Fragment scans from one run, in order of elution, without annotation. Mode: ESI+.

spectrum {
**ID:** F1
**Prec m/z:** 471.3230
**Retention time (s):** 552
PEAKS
149.141   12
239.234   11
310.315   9
311.184   11
395.095   8
424.339   8
469.216   10
469.549   8
469.662   8
471.329   100
}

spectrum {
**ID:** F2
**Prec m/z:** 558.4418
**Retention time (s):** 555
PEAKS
117.089   8
118.095   7
124.086   26
124.118   8
167.041   7
199.167   12
227.200   100
228.202   22
256.232   10
283.259   8
}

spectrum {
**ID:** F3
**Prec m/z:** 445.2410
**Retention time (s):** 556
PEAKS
175.146   9
183.946   6
275.815   8
295.188   9
399.234   26
400.235   11
401.253   7
443.297   39
443.340   47
445.240   100
}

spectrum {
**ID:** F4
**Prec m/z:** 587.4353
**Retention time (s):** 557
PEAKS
87.045   15
117.091   100
146.111   31
171.137   13
175.134   61
176.140   23
190.141   11
204.157   13
233.172   28
584.447   11
}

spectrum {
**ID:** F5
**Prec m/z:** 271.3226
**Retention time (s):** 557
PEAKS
83.085   55
86.104   60
184.898   100
230.139   70
}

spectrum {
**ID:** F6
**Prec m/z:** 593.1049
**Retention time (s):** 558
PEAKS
93.072   13
117.090   100
133.088   14
175.132   51
186.118   19
215.134   21
233.176   34
273.186   20
282.281   16
310.314   77
}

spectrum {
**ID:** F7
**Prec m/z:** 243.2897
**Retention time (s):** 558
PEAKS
85.102   43
99.118   10
198.189   7
243.288   100
}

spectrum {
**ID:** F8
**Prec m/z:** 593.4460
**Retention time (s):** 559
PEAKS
81.030   26
99.081   17
117.091   91
175.134   100
176.141   16
186.127   27
215.144   38
233.176   39
310.314   31
327.341   21
}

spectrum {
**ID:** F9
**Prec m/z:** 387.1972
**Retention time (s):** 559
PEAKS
87.043   6
117.961   10
205.190   12
208.213   8
271.215   8
339.345   9
385.254   19
385.297   6
385.352   13
387.197   100
}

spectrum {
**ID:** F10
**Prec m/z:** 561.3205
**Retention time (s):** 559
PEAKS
124.083   23
186.216   11
281.302   21
282.279   100
299.305   12
309.327   13
310.310   53
327.332   15
559.380   70
561.324   50
}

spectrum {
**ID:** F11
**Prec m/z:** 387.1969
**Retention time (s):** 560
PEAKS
87.055   6
227.138   7
266.206   6
297.094   8
311.046   5
341.192   16
385.262   10
385.296   6
385.338   5
387.199   100
}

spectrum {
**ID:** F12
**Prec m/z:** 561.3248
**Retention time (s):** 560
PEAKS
124.084   29
282.282   87
299.316   12
309.327   12
310.310   100
327.338   19
458.142   12
559.384   91
559.540   13
561.320   89
}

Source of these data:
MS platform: maXis
Study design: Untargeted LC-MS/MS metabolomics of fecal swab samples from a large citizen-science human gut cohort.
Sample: run type: blank
Title: AmericanGut3K dataset
MassIVE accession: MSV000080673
